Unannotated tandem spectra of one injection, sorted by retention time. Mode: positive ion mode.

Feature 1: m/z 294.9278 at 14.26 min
{158.9709, 999}
{159.9661, 90}
{160.1309, 30}
{177.0349, 60}
{254.9796, 90}
{265.1909, 114}
{280.1244, 90}
{284.8890, 42}
{293.1833, 105}

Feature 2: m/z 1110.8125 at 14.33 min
{158.9644, 126}
{294.9336, 47}
{430.9147, 999}
{431.9173, 67}
{566.8914, 259}
{702.8649, 270}
{703.8756, 32}
{838.8383, 462}
{839.8531, 90}
{974.7989, 41}

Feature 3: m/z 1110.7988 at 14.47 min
{158.9643, 123}
{294.9420, 69}
{430.9145, 999}
{431.9175, 70}
{566.8818, 364}
{702.8610, 232}
{703.8585, 33}
{838.8395, 495}
{839.8376, 80}
{974.8091, 73}

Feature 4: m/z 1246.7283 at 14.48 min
{158.9656, 91}
{294.9391, 55}
{430.9124, 999}
{431.9148, 60}
{702.8602, 404}
{838.8455, 220}
{839.8445, 40}
{974.8113, 519}
{975.8181, 120}
{1110.7939, 58}

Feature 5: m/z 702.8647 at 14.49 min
{158.9608, 116}
{294.9389, 110}
{430.9130, 999}
{431.9195, 76}
{432.9134, 28}

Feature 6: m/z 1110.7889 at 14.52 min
{158.9628, 138}
{294.9372, 52}
{430.9131, 999}
{431.9158, 50}
{566.8884, 272}
{567.8823, 39}
{702.8624, 229}
{838.8361, 430}
{839.8373, 98}
{974.8270, 50}

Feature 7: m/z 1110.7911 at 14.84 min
{158.9649, 123}
{294.9396, 51}
{430.9132, 999}
{431.9161, 72}
{566.8914, 257}
{702.8643, 202}
{838.8355, 458}
{839.8384, 57}
{840.8450, 24}
{974.8132, 46}

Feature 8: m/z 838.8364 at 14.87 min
{158.9627, 67}
{294.9328, 32}
{430.9149, 999}
{431.9161, 234}
{432.9207, 106}
{433.9107, 21}
{703.8399, 23}

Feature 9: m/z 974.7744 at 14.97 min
{158.9675, 43}
{430.9114, 999}
{431.9135, 256}
{432.9259, 72}
{566.8808, 119}
{568.9406, 22}
{702.8561, 61}
{703.8693, 22}
{838.8422, 29}

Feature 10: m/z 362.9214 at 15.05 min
{90.9731, 245}
{158.9668, 999}
{258.0197, 114}
{294.9429, 86}
{296.0451, 137}
{361.1955, 303}

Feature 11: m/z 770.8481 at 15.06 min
{158.9576, 192}
{294.9356, 436}
{362.9276, 999}
{363.9379, 99}
{430.9159, 244}
{498.9127, 128}
{627.5279, 310}
{628.5435, 244}
{734.5498, 121}
{768.5629, 628}

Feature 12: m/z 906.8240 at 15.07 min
{119.0791, 272}
{283.0179, 999}
{364.8984, 204}
{542.4932, 279}
{561.2770, 251}
{661.8760, 326}
{667.0164, 217}
{772.0439, 272}
{772.8260, 285}
{827.3514, 265}

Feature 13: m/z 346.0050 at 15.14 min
{97.0713, 150}
{109.0688, 61}
{111.0906, 117}
{112.0982, 654}
{115.9708, 117}
{146.0082, 93}
{212.0264, 62}
{258.0307, 317}
{302.0252, 999}
{303.0170, 82}

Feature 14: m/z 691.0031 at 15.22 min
{125.0205, 277}
{346.0138, 999}
{389.9790, 312}
{477.1115, 248}
{603.0267, 479}
{645.0418, 277}
{647.0199, 849}
{648.0110, 462}
{648.2020, 277}
{691.0087, 277}

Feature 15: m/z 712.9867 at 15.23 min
{264.9909, 223}
{324.0043, 157}
{345.9857, 227}
{354.9302, 218}
{389.9692, 408}
{613.0226, 204}
{625.0126, 398}
{669.0075, 999}
{670.0013, 220}
{712.9773, 387}

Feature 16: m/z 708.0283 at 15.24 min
{302.0281, 124}
{346.0120, 210}
{347.0096, 155}
{603.0266, 197}
{645.0518, 136}
{647.0196, 999}
{648.0204, 434}
{691.0162, 775}
{692.0071, 413}
{705.5990, 192}

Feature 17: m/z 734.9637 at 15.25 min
{301.9905, 214}
{345.9857, 180}
{390.9784, 225}
{645.0337, 156}
{646.9950, 922}
{648.0070, 174}
{690.9783, 999}
{692.0151, 171}
{732.6062, 277}
{733.0016, 295}

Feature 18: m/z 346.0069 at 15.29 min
{95.0534, 161}
{97.0721, 300}
{99.0847, 211}
{111.0885, 326}
{112.0975, 923}
{113.0989, 109}
{258.0301, 312}
{302.0218, 999}
{303.0253, 286}
{304.0208, 82}

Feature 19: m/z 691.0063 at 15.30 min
{111.0803, 250}
{116.0930, 236}
{345.9996, 740}
{349.0221, 320}
{573.0232, 316}
{585.0140, 288}
{602.0278, 325}
{603.0183, 674}
{644.9910, 320}
{647.0132, 999}

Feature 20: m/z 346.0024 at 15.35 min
{97.0724, 256}
{99.0824, 112}
{111.0905, 250}
{112.0980, 972}
{131.9715, 69}
{145.9843, 72}
{258.0333, 307}
{302.0193, 999}
{303.0188, 163}
{346.0063, 125}

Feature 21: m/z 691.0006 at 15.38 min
{112.1218, 205}
{302.0352, 167}
{346.0117, 197}
{346.1220, 134}
{492.7696, 159}
{495.1354, 129}
{603.0241, 559}
{604.0368, 473}
{647.0267, 999}
{648.0261, 549}

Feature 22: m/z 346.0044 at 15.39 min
{95.0628, 72}
{97.0727, 242}
{98.0798, 81}
{99.0826, 108}
{111.0901, 269}
{112.0984, 477}
{113.1065, 101}
{258.0281, 184}
{302.0202, 999}
{303.0226, 167}

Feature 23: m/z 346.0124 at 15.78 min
{97.0731, 323}
{99.0876, 131}
{111.0878, 228}
{112.1004, 641}
{113.1009, 103}
{115.9816, 133}
{258.0303, 184}
{302.0220, 999}
{303.0157, 153}
{346.0115, 132}

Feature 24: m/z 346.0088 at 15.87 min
{97.0718, 80}
{99.0880, 197}
{111.0878, 101}
{112.1003, 524}
{113.1005, 86}
{114.9678, 67}
{258.0304, 306}
{261.0213, 73}
{302.0189, 999}
{303.0196, 178}

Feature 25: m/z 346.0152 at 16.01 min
{97.0726, 164}
{111.0925, 331}
{112.0960, 882}
{113.0977, 127}
{114.9671, 133}
{258.0283, 570}
{261.0407, 116}
{302.0182, 999}
{303.0141, 192}
{346.0154, 428}

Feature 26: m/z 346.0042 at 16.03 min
{97.0693, 632}
{98.0801, 114}
{99.0838, 106}
{111.0935, 247}
{112.0981, 759}
{132.9792, 132}
{258.0334, 211}
{279.9388, 121}
{302.0176, 999}
{303.0293, 163}

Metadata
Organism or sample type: Homo sapiens
MS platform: micrOTOF-Q II
Study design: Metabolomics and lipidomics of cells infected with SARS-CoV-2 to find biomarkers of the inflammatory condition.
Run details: method: HPLC-MS, micrOTOF-Q II
Data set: Study on the metabolomics and lipidomics approach of cells infected by SARS-CoV-2 virus (Brazil)
Repository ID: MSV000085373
